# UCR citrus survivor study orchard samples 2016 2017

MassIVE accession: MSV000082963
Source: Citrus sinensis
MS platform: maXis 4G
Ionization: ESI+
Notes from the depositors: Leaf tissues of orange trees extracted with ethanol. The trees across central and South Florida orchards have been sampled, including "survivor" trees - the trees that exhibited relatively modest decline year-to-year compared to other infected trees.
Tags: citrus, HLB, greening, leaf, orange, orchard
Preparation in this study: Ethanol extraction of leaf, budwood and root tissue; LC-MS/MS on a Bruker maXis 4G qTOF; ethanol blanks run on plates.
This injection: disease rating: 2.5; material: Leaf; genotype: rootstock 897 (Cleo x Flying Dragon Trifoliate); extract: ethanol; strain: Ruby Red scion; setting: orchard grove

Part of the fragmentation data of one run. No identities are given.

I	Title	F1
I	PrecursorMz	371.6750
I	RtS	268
    (371.680 999)
    (351.680 39)
    (350.157 49)
    (349.667 150)
    (343.071 44)
    (340.655 49)
    (331.147 52)
    (328.153 74)
    (327.162 96)
    (326.655 42)
    (314.152 37)
    (282.852 34)
    (262.130 39)
    (154.048 36)

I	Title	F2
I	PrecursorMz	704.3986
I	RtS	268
    (704.403 999)
    (686.399 99)
    (630.619 157)
    (546.317 137)
    (478.237 131)
    (306.130 105)
    (268.170 140)
    (233.067 96)
    (221.134 96)
    (221.087 137)
    (205.098 111)
    (199.182 128)
    (185.094 291)
    (85.028 96)

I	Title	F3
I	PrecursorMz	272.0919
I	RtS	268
    (272.093 999)
    (270.244 33)
    (269.903 51)
    (257.072 126)
    (256.131 33)
    (250.970 35)
    (244.993 45)
    (232.926 75)
    (229.071 146)
    (227.953 51)
    (214.034 41)
    (214.001 38)
    (168.044 41)
    (163.021 40)

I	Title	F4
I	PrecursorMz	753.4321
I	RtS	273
    (753.432 999)
    (725.426 60)
    (640.346 188)
    (595.324 65)
    (509.306 231)
    (481.316 78)
    (470.241 107)
    (396.226 241)
    (339.204 136)
    (245.126 91)
    (227.123 100)
    (226.117 513)
    (217.134 214)
    (198.125 180)

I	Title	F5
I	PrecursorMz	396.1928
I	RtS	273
    (396.193 999)
    (387.676 39)
    (382.702 86)
    (382.673 27)
    (382.192 121)
    (377.899 31)
    (373.680 57)
    (334.175 56)
    (332.171 34)
    (330.386 34)
    (306.152 26)
    (249.290 34)
    (245.129 37)
    (232.935 31)

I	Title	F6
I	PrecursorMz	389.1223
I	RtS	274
    (389.128 772)
    (375.107 183)
    (374.100 276)
    (374.010 86)
    (360.077 145)
    (359.076 999)
    (359.015 97)
    (350.875 116)
    (338.891 133)
    (329.065 82)
    (328.099 78)
    (244.034 97)
    (231.064 93)
    (183.033 99)

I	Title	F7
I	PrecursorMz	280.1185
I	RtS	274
    (278.112 115)
    (277.095 88)
    (269.918 84)
    (260.919 123)
    (259.962 88)
    (249.934 88)
    (248.098 84)
    (239.044 96)
    (224.988 155)
    (179.180 84)
    (160.107 88)
    (133.985 76)
    (116.078 88)
    (115.075 999)

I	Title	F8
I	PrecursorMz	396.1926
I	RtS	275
    (396.192 999)
    (382.704 171)
    (382.194 142)
    (354.386 110)
    (339.664 90)
    (326.141 132)
    (308.160 90)
    (268.915 119)
    (229.091 119)
    (217.018 87)
    (177.058 90)
    (166.981 87)
    (144.063 93)
    (109.027 103)

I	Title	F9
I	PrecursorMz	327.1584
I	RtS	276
    (327.161 999)
    (297.118 202)
    (285.118 202)
    (271.103 332)
    (260.111 104)
    (255.107 98)
    (241.048 185)
    (239.074 417)
    (230.100 88)
    (216.005 88)
    (215.070 104)
    (212.083 85)
    (155.086 104)
    (147.040 107)

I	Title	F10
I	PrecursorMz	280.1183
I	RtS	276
    (264.199 114)
    (260.883 156)
    (259.934 101)
    (259.105 131)
    (254.934 101)
    (234.922 105)
    (218.966 164)
    (186.060 105)
    (172.968 152)
    (116.081 105)
    (115.075 999)
    (115.056 207)
    (110.976 93)
    (105.034 97)

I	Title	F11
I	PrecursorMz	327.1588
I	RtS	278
    (327.160 999)
    (297.114 57)
    (285.115 210)
    (272.100 74)
    (271.093 160)
    (269.118 55)
    (259.095 55)
    (255.077 98)
    (241.048 70)
    (239.934 59)
    (239.067 108)
    (230.091 51)
    (203.032 91)
    (194.076 53)

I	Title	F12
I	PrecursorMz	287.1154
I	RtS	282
    (287.117 999)
    (285.182 83)
    (283.760 65)
    (275.084 134)
    (273.057 85)
    (263.901 139)
    (236.892 65)
    (230.938 77)
    (225.902 85)
    (220.937 65)
    (191.029 114)
    (190.078 70)
    (185.057 72)
    (144.084 77)

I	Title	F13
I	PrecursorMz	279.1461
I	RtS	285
    (279.148 999)
    (266.957 74)
    (266.064 84)
    (245.088 71)
    (234.947 74)
    (233.967 68)
    (220.147 120)
    (219.021 65)
    (207.099 74)
    (201.919 68)
    (190.964 74)
    (166.049 78)
    (112.989 94)
    (111.114 71)

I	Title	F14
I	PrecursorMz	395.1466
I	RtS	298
    (395.149 999)
    (387.396 84)
    (385.170 53)
    (349.060 183)
    (348.871 57)
    (245.017 68)
    (233.935 55)
    (230.999 59)
    (230.930 62)
    (194.130 105)
    (193.120 64)
    (183.949 62)
    (165.047 66)
    (135.074 57)

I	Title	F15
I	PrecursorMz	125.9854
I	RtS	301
    (120.977 41)
    (106.991 62)
    (102.965 69)
    (99.098 87)
    (84.959 999)

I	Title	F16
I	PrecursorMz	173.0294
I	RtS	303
    (168.022 53)
    (163.959 150)
    (150.012 999)
    (148.974 73)
    (146.965 61)
    (143.985 110)
    (133.973 73)
    (132.002 69)
    (130.007 73)
    (124.027 61)
    (122.023 110)
    (104.009 199)
    (88.013 106)
    (84.959 183)

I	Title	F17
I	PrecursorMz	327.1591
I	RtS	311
    (327.163 999)
    (320.946 80)
    (310.096 86)
    (304.027 144)
    (302.907 110)
    (285.116 162)
    (273.111 150)
    (271.097 224)
    (264.074 86)
    (253.088 129)
    (239.074 80)
    (201.046 83)
    (193.044 147)
    (183.076 77)

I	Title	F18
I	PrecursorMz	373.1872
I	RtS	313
    (373.186 999)
    (360.084 66)
    (345.062 296)
    (338.077 113)
    (330.032 66)
    (327.030 88)
    (312.044 75)
    (229.089 85)
    (187.094 289)
    (169.089 112)
    (169.020 61)
    (129.052 126)
    (111.041 225)
    (101.057 72)

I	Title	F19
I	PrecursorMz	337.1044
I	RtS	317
    (337.106 999)
    (328.132 119)
    (317.939 69)
    (305.078 69)
    (294.914 85)
    (290.892 69)
    (274.895 79)
    (261.107 122)
    (243.085 132)
    (229.089 116)
    (227.181 88)
    (225.040 72)
    (199.790 107)
    (157.101 94)

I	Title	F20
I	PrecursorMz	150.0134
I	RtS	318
    (150.013 999)
    (133.098 124)
    (129.012 119)
    (128.022 307)
    (122.022 74)
    (110.009 114)
    (109.063 54)
    (99.005 158)
    (90.904 99)
    (84.957 104)

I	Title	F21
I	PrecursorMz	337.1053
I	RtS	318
    (337.104 999)
    (334.989 44)
    (312.930 188)
    (297.914 50)
    (294.916 152)
    (293.993 78)
    (282.115 45)
    (281.906 47)
    (277.890 49)
    (258.888 47)
    (252.114 74)
    (243.093 50)
    (230.938 55)
    (227.767 47)

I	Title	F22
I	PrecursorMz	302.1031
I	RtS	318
    (302.103 999)
    (287.083 129)
    (281.941 57)
    (278.939 57)
    (276.939 57)
    (270.074 74)
    (269.064 116)
    (258.091 57)
    (242.901 70)
    (241.074 63)
    (231.255 55)
    (217.926 97)
    (215.032 55)
    (198.055 59)

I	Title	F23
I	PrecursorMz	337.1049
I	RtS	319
    (337.107 999)
    (330.947 39)
    (319.039 35)
    (316.017 76)
    (314.917 32)
    (313.056 30)
    (312.930 112)
    (294.918 36)
    (291.913 35)
    (286.060 29)
    (276.908 50)
    (262.915 33)
    (250.736 53)
    (170.130 38)

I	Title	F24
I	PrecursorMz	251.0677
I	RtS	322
    (251.069 999)
    (230.932 95)
    (226.909 68)
    (216.934 83)
    (199.038 65)
    (195.068 71)
    (184.988 83)
    (179.141 62)
    (177.050 80)
    (166.029 77)
    (163.029 74)
    (158.073 86)
    (152.948 83)
    (141.001 89)

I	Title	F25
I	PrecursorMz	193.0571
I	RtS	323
    (193.056 999)
    (182.796 212)
    (182.017 161)
    (181.937 169)
    (180.034 229)
    (179.047 965)
    (177.005 169)
    (175.074 203)
    (170.040 483)
    (161.032 288)
    (155.089 127)
    (153.031 229)
    (135.041 237)
    (127.023 305)

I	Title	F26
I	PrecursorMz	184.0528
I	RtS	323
    (182.054 442)
    (180.054 126)
    (179.045 201)
    (173.045 111)
    (170.965 103)
    (170.041 999)
    (162.038 99)
    (161.035 355)
    (159.969 588)
    (155.085 178)
    (152.033 115)
    (147.036 99)
    (141.959 158)
    (137.134 130)

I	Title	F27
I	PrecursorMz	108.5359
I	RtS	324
    (106.518 165)
    (103.825 170)
    (98.511 999)
    (96.008 443)
    (89.508 127)
    (87.001 137)
    (86.503 80)
    (79.208 52)

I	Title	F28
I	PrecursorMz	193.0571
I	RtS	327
    (193.055 101)
    (191.002 98)
    (187.064 108)
    (184.051 114)
    (182.056 108)
    (179.046 212)
    (170.041 999)
    (168.927 84)
    (163.086 94)
    (161.037 653)
    (155.084 114)
    (147.037 114)
    (133.038 151)
    (129.066 91)

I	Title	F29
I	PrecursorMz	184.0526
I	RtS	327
    (182.047 253)
    (179.046 575)
    (170.037 999)
    (161.036 784)
    (159.971 478)
    (158.093 166)
    (157.065 234)
    (155.088 224)
    (152.074 161)
    (142.975 190)
    (142.044 229)
    (134.983 166)
    (133.982 161)
    (133.039 146)

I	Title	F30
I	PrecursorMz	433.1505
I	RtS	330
    (433.148 999)
    (418.128 62)
    (417.119 32)
    (404.109 63)
    (404.050 33)
    (403.101 331)
    (403.044 35)
    (400.111 28)
    (388.079 47)
    (360.086 28)
    (357.090 41)
    (345.055 53)
    (272.063 34)
    (226.953 28)

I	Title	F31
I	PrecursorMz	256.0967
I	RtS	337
    (256.093 999)
    (254.020 105)
    (252.955 412)
    (234.955 185)
    (234.933 98)
    (234.058 105)
    (229.064 203)
    (229.044 101)
    (227.075 213)
    (217.051 140)
    (216.937 94)
    (215.177 98)
    (213.081 164)
    (203.031 87)

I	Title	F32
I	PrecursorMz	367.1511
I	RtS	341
    (367.154 999)
    (365.136 194)
    (355.985 172)
    (337.156 167)
    (336.894 131)
    (304.104 122)
    (299.966 149)
    (297.683 172)
    (286.870 127)
    (215.031 298)
    (214.022 185)
    (211.955 149)
    (206.065 158)
    (128.106 122)

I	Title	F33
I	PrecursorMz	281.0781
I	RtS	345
    (281.079 999)
    (279.184 31)
    (277.004 37)
    (272.932 31)
    (261.103 31)
    (259.091 31)
    (251.997 31)
    (216.994 33)
    (201.042 43)
    (193.020 40)
    (178.042 43)
    (162.070 54)
    (161.998 36)
    (111.116 34)

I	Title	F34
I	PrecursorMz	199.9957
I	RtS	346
    (199.994 337)
    (198.054 171)
    (197.056 162)
    (194.991 138)
    (194.050 999)
    (188.167 134)
    (185.046 894)
    (176.980 463)
    (175.990 162)
    (175.971 333)
    (158.967 280)
    (156.078 138)
    (145.067 142)
    (142.124 130)

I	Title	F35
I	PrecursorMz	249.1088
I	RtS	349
    (249.111 999)
    (239.027 92)
    (229.074 118)
    (227.955 95)
    (226.050 102)
    (215.023 99)
    (214.009 59)
    (212.974 89)
    (209.958 108)
    (207.101 92)
    (182.095 79)

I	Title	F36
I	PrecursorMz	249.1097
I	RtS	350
    (249.108 999)
    (230.928 100)
    (229.088 66)
    (226.053 95)
    (223.948 72)
    (196.107 60)
    (180.981 57)
    (169.209 80)
    (98.974 63)

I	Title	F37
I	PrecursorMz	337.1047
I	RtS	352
    (337.106 999)
    (333.252 74)
    (329.887 92)
    (325.094 185)
    (310.071 425)
    (308.911 69)
    (296.052 72)
    (294.915 132)
    (290.892 67)
    (284.055 116)
    (282.074 132)
    (272.896 69)
    (238.018 89)
    (196.978 74)

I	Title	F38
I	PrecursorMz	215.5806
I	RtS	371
    (204.073 708)
    (203.063 291)
    (195.067 417)
    (193.057 221)
    (189.056 139)
    (186.060 235)
    (182.050 308)
    (170.041 999)
    (161.036 360)
    (152.033 161)
    (137.018 525)
    (118.026 156)
    (116.919 135)
    (81.064 139)

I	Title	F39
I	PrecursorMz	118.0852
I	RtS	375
    (118.085 999)
    (105.521 53)

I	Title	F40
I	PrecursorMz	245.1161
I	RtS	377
    (245.119 779)
    (232.892 77)
    (231.061 104)
    (230.928 114)
    (222.085 109)
    (221.130 69)
    (204.030 82)
    (189.055 999)
    (188.074 74)
    (188.042 74)
    (187.043 93)
    (169.003 69)
    (157.006 74)
    (131.050 290)

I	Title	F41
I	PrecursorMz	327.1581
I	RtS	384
    (327.161 999)
    (304.876 96)
    (299.916 145)
    (298.113 116)
    (297.113 141)
    (285.109 170)
    (271.087 196)
    (259.100 161)
    (258.909 103)
    (254.088 93)
    (241.047 141)
    (227.017 112)
    (224.889 151)
    (222.056 103)

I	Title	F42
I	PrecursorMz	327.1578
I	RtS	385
    (327.162 999)
    (285.111 111)
    (273.022 62)
    (271.092 244)
    (267.097 52)
    (265.092 56)
    (259.097 81)
    (255.062 75)
    (241.049 85)
    (239.072 135)
    (229.032 54)
    (213.052 83)
    (211.066 54)
    (149.077 54)

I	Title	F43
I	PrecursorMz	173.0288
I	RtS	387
    (170.041 112)
    (169.989 116)
    (168.054 211)
    (162.012 125)
    (158.993 116)
    (155.929 121)
    (150.986 76)
    (150.011 999)
    (149.976 67)
    (149.940 193)
    (149.013 139)
    (132.108 99)
    (132.008 157)
    (116.000 197)

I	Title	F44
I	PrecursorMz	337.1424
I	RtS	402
    (337.146 594)
    (314.923 227)
    (305.967 172)
    (301.050 155)
    (297.102 155)
    (229.102 233)
    (229.079 222)
    (215.032 999)
    (203.033 505)
    (187.038 189)
    (177.025 200)
    (163.035 277)
    (135.117 533)
    (132.051 189)

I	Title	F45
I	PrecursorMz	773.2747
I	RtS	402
    (773.279 999)
    (771.264 108)
    (661.710 66)
    (638.297 57)
    (621.170 147)
    (579.403 61)
    (519.938 59)
    (499.695 59)
    (441.124 167)
    (440.112 65)
    (419.135 99)
    (411.949 70)
    (390.021 65)
    (153.121 75)

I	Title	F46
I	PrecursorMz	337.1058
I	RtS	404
    (337.105 688)
    (335.125 999)
    (315.048 81)
    (306.897 72)
    (301.928 85)
    (258.086 66)
    (257.077 69)
    (249.053 63)
    (243.900 78)
    (217.884 78)
    (203.173 78)
    (136.988 75)
    (108.084 91)
    (84.959 97)

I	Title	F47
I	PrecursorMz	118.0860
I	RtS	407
    (118.121 201)
    (118.084 999)
    (117.845 51)
    (116.972 75)

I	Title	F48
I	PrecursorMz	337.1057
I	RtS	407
    (337.105 999)
    (335.203 68)
    (335.171 96)
    (335.122 155)
    (335.037 59)
    (332.206 52)
    (330.384 50)
    (319.206 61)
    (314.124 66)
    (308.916 61)
    (305.869 96)
    (230.164 59)
    (161.105 98)
    (144.062 50)

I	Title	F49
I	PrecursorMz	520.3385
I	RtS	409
    (520.344 605)
    (462.227 50)
    (456.804 43)
    (446.978 39)
    (433.825 52)
    (375.376 38)
    (337.282 52)
    (320.123 47)
    (312.837 38)
    (290.074 46)
    (184.072 999)
    (162.917 39)
    (97.098 40)
    (81.068 38)

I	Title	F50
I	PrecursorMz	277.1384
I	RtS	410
    (277.137 999)
    (275.283 40)
    (257.964 34)
    (253.012 32)
    (244.731 34)
    (236.948 43)
    (234.951 80)
    (167.026 43)
    (165.041 37)
    (156.037 164)
    (149.013 78)
    (147.031 69)
    (131.003 73)
    (81.067 37)

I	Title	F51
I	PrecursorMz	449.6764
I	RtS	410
    (449.677 999)
    (447.233 63)
    (434.163 86)
    (420.025 60)
    (412.169 69)
    (303.123 63)
    (289.126 86)
    (253.110 61)
    (251.083 64)
    (243.042 77)
    (155.000 71)
    (130.049 307)
    (84.043 171)
    (76.039 93)

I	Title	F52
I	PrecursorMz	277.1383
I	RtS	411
    (277.137 999)
    (254.945 32)
    (252.954 47)
    (217.035 40)
    (205.048 36)
    (191.023 40)
    (167.026 32)
    (161.012 35)
    (158.994 61)
    (156.035 208)
    (149.011 81)
    (131.003 66)
    (95.086 36)
    (81.069 48)

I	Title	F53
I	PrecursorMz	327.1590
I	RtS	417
    (327.163 999)
    (303.894 88)
    (285.115 151)
    (279.164 83)
    (271.098 293)
    (268.886 85)
    (260.919 83)
    (248.950 94)
    (243.061 111)
    (241.054 83)
    (239.069 230)
    (211.077 128)
    (197.957 125)
    (170.996 94)

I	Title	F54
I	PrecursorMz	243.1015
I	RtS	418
    (243.098 999)
    (232.960 290)
    (230.070 213)
    (229.090 239)
    (227.065 213)
    (211.774 273)
    (189.055 768)
    (185.055 350)
    (182.044 222)
    (174.991 213)
    (169.041 256)
    (161.060 230)
    (131.050 273)
    (128.063 213)

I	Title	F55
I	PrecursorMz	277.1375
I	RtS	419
    (261.930 317)
    (257.965 211)
    (252.962 227)
    (240.941 227)
    (234.954 764)
    (216.941 219)
    (213.110 227)
    (201.013 219)
    (198.929 398)
    (173.138 252)
    (156.038 252)
    (149.013 999)
    (109.068 244)
    (79.050 317)

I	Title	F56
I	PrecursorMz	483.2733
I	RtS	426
    (466.280 79)
    (441.532 71)
    (429.013 76)
    (425.991 69)
    (398.336 98)
    (360.383 86)
    (312.262 312)
    (311.257 999)
    (301.136 84)
    (267.880 74)
    (266.047 86)
    (233.886 74)
    (231.119 121)
    (163.155 84)

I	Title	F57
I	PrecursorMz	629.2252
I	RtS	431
    (629.224 999)
    (602.231 172)
    (573.227 124)
    (570.205 232)
    (569.205 959)
    (542.212 232)
    (541.206 298)
    (481.157 122)
    (469.188 132)
    (468.173 128)
    (467.176 149)
    (453.171 120)
    (441.197 172)
    (440.185 103)

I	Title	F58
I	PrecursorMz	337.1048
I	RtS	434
    (337.103 999)
    (335.183 55)
    (324.389 53)
    (323.179 59)
    (314.230 49)
    (312.929 82)
    (312.092 57)
    (308.899 51)
    (307.130 57)
    (303.895 48)
    (294.914 107)
    (204.866 55)
    (169.056 84)
    (151.064 53)

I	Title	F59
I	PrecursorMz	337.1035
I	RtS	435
    (337.107 999)
    (335.090 85)
    (312.924 64)
    (303.900 139)
    (288.877 59)
    (279.098 66)
    (265.146 56)
    (260.915 93)
    (256.092 59)
    (235.149 66)
    (216.926 81)
    (180.972 64)
    (156.988 76)
    (101.076 81)

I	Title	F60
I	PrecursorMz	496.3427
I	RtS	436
    (496.337 999)
    (478.326 50)
    (443.832 49)
    (396.861 61)
    (385.393 41)
    (359.873 41)
    (322.856 45)
    (313.270 74)
    (311.262 70)
    (236.153 46)
    (184.074 778)
    (125.001 70)
    (104.107 504)
    (86.102 54)

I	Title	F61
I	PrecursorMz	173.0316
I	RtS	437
    (173.034 53)
    (151.013 94)
    (150.988 66)
    (150.014 999)
    (148.979 81)
    (147.013 87)
    (132.000 87)
    (131.911 59)
    (117.956 100)
    (90.949 122)

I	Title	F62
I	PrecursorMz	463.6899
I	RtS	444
    (463.689 580)
    (439.765 80)
    (350.396 80)
    (336.269 143)
    (335.257 999)
    (320.884 84)
    (315.819 77)
    (296.123 96)
    (290.886 114)
    (267.096 109)
    (207.850 86)
    (201.054 139)
    (130.046 196)
    (127.015 102)

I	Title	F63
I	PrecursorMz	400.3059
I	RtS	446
    (400.303 84)
    (384.283 148)
    (383.278 999)
    (370.900 64)
    (367.863 56)
    (272.158 90)
    (271.153 935)
    (271.112 142)
    (208.091 60)
    (165.090 156)
    (147.081 71)
    (133.081 124)
    (121.066 340)
    (89.060 158)

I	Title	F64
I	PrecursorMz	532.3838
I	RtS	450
    (532.386 999)
    (516.358 118)
    (515.362 210)
    (403.237 49)
    (321.250 45)
    (277.218 67)
    (234.189 54)
    (233.191 123)
    (209.113 47)
    (177.116 55)
    (165.094 40)
    (149.099 42)
    (133.083 202)
    (89.060 52)

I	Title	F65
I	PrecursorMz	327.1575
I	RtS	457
    (327.161 999)
    (311.017 59)
    (306.901 63)
    (297.114 156)
    (285.115 202)
    (285.084 72)
    (283.882 82)
    (259.079 61)
    (256.065 63)
    (253.117 54)
    (246.883 74)
    (200.861 67)
    (198.994 54)
    (193.051 87)

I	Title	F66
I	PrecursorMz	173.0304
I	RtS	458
    (170.043 68)
    (167.963 68)
    (160.044 102)
    (150.945 94)
    (150.014 999)
    (149.009 79)
    (143.998 68)
    (133.930 98)
    (133.006 75)
    (132.005 87)
    (131.047 136)
    (122.019 83)

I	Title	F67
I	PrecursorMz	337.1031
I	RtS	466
    (337.101 999)
    (326.914 108)
    (319.235 95)
    (311.998 122)
    (299.069 95)
    (294.199 91)
    (290.898 81)
    (283.879 102)
    (276.900 196)
    (260.090 119)
    (255.214 102)
    (229.083 75)
    (161.009 75)
    (98.984 589)

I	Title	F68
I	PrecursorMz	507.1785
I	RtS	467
    (507.172 999)
    (481.218 144)
    (457.252 138)
    (443.202 110)
    (422.836 104)
    (368.878 138)
    (332.891 87)
    (312.891 82)
    (266.086 133)
    (265.082 364)
    (256.943 107)
    (251.040 90)
    (238.933 93)
    (216.924 107)

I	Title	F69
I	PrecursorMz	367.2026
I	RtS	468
    (367.199 999)
    (365.137 110)
    (356.912 101)
    (338.898 101)
    (312.369 131)
    (305.333 105)
    (293.158 131)
    (275.150 164)
    (265.173 114)
    (221.862 118)
    (174.977 105)
    (173.130 93)
    (119.000 93)
    (116.996 114)

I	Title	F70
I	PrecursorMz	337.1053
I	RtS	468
    (337.104 999)
    (309.905 106)
    (304.887 149)
    (294.917 146)
    (269.149 99)
    (239.930 93)
    (229.087 106)
    (219.061 106)
    (211.115 89)
    (190.960 93)
    (173.159 93)
    (113.132 311)
    (98.986 195)
    (93.074 109)

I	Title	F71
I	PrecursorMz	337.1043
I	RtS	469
    (337.107 999)
    (332.254 106)
    (323.240 157)
    (308.916 126)
    (299.900 98)
    (278.903 201)
    (239.935 138)
    (232.923 106)
    (227.072 102)
    (133.052 87)
    (116.994 87)
    (113.125 98)
    (109.096 94)
    (98.985 370)

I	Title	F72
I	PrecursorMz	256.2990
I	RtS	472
    (256.299 999)
    (253.072 270)
    (252.958 450)
    (242.932 261)
    (241.974 288)
    (241.087 279)
    (231.931 369)
    (229.053 603)
    (226.931 225)
    (226.056 234)
    (214.951 261)
    (191.036 306)
    (185.076 225)
    (180.092 279)

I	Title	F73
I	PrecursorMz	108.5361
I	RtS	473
    (98.591 55)
    (98.511 999)
    (96.007 78)
    (95.510 101)
    (94.619 55)
    (87.004 343)

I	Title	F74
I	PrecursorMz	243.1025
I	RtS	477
    (233.091 389)
    (224.112 350)
    (222.080 999)
    (221.783 337)
    (213.086 558)
    (210.071 909)
    (209.059 428)
    (201.070 779)
    (200.950 350)
    (190.961 558)
    (189.050 532)
    (158.030 337)
    (137.027 597)
    (132.058 558)

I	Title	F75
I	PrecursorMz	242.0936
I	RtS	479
    (242.094 140)
    (233.905 157)
    (233.092 446)
    (228.082 128)
    (219.165 153)
    (219.082 999)
    (210.075 941)
    (195.053 132)
    (189.053 190)
    (182.230 169)
    (175.036 223)
    (168.052 136)
    (136.926 140)
    (118.919 145)

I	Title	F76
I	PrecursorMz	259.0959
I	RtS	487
    (259.099 999)
    (253.950 64)
    (252.949 205)
    (244.071 94)
    (234.938 92)
    (230.057 106)
    (229.049 261)
    (227.072 64)
    (217.051 146)
    (215.030 56)
    (205.046 66)
    (198.203 71)
    (162.043 57)
    (121.102 56)

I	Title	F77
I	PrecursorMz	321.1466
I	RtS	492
    (321.149 999)
    (311.178 109)
    (302.134 157)
    (258.911 122)
    (247.880 100)
    (231.923 109)
    (228.091 100)
    (221.146 105)
    (218.979 118)
    (209.150 109)
    (173.967 148)
    (161.136 118)
    (138.936 96)
    (99.111 96)

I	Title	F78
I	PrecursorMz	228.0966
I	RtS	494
    (218.995 604)
    (214.067 227)
    (213.052 269)
    (187.073 670)
    (187.041 293)
    (175.037 497)
    (173.057 287)
    (169.039 347)
    (160.031 622)
    (159.044 365)
    (146.019 497)
    (137.130 485)
    (137.018 999)
    (81.068 539)

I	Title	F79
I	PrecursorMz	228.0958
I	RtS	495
    (196.074 226)
    (187.069 285)
    (187.042 428)
    (181.954 221)
    (178.065 226)
    (175.040 541)
    (175.005 276)
    (160.036 999)
    (159.045 246)
    (151.036 212)
    (146.025 231)
    (137.018 266)
    (131.053 217)
    (81.069 487)

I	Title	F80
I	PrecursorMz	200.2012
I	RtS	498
    (200.203 999)
    (178.953 105)
    (177.957 45)
    (177.052 102)
    (176.985 108)
    (175.965 172)
    (171.981 95)
    (158.000 80)
    (152.001 67)
    (146.966 48)
    (135.966 60)

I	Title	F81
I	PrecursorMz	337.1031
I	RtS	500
    (337.105 999)
    (323.972 178)
    (310.913 151)
    (305.876 147)
    (299.926 166)
    (299.888 135)
    (297.971 87)
    (292.076 131)
    (272.923 87)
    (269.913 103)
    (248.940 139)
    (242.918 91)
    (215.108 95)
    (182.888 91)

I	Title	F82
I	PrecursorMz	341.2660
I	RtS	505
    (341.263 999)
    (339.110 82)
    (332.902 38)
    (299.901 117)
    (297.903 36)
    (296.832 42)
    (290.921 46)
    (284.063 52)
    (281.077 90)
    (250.945 46)
    (249.900 48)
    (245.860 52)
    (242.939 40)
    (163.073 40)

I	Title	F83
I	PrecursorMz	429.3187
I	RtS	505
    (429.319 999)
    (406.861 69)
    (400.062 60)
    (399.856 62)
    (399.457 71)
    (369.867 85)
    (362.855 67)
    (344.983 82)
    (333.307 60)
    (313.099 78)
    (296.840 67)
    (272.908 69)
    (269.103 100)
    (263.924 74)

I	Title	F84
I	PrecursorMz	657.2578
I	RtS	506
    (657.261 999)
    (600.236 131)
    (599.241 302)
    (598.242 427)
    (597.232 520)
    (570.261 107)
    (570.228 102)
    (569.235 315)
    (481.166 112)
    (469.172 181)
    (468.181 171)
    (467.165 98)
    (453.154 151)
    (441.193 204)

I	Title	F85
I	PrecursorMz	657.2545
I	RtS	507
    (657.255 999)
    (599.244 148)
    (598.231 265)
    (597.234 584)
    (569.240 276)
    (497.175 62)
    (496.178 111)
    (495.176 67)
    (481.162 77)
    (469.181 120)
    (467.167 88)
    (453.158 68)
    (450.777 67)
    (441.192 117)

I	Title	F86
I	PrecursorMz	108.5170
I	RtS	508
    (104.037 349)
    (99.947 313)
    (98.087 169)
    (98.014 385)
    (93.020 337)
    (87.003 999)

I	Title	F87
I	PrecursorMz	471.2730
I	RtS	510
    (471.275 999)
    (445.355 99)
    (428.829 132)
    (402.849 107)
    (393.836 95)
    (381.823 140)
    (366.862 103)
    (363.379 118)
    (327.822 103)
    (319.382 158)
    (304.911 114)
    (266.068 110)
    (230.033 99)
    (199.112 107)

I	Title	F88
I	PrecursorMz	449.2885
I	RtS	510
    (449.288 999)
    (398.199 85)
    (389.844 78)
    (362.875 90)
    (351.882 111)
    (330.390 80)
    (323.113 78)
    (298.897 95)
    (297.125 116)
    (229.068 104)
    (201.159 102)
    (163.152 107)
    (123.116 78)
    (81.069 78)

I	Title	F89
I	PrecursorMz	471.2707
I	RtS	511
    (471.270 999)
    (468.234 87)
    (450.161 133)
    (429.197 87)
    (423.130 99)
    (412.495 96)
    (411.006 93)
    (404.940 96)
    (395.948 116)
    (394.843 99)
    (391.653 99)
    (369.980 102)
    (233.161 96)
    (134.030 124)

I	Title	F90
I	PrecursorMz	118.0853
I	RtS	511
    (118.084 999)
    (115.964 65)
    (114.020 93)
    (76.915 48)

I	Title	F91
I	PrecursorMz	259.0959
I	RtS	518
    (259.098 999)
    (252.946 117)
    (243.061 49)
    (234.935 58)
    (231.060 50)
    (230.053 125)
    (229.049 268)
    (227.072 127)
    (217.055 56)
    (213.057 82)
    (202.026 68)
    (201.056 56)
    (189.049 55)
    (148.107 47)
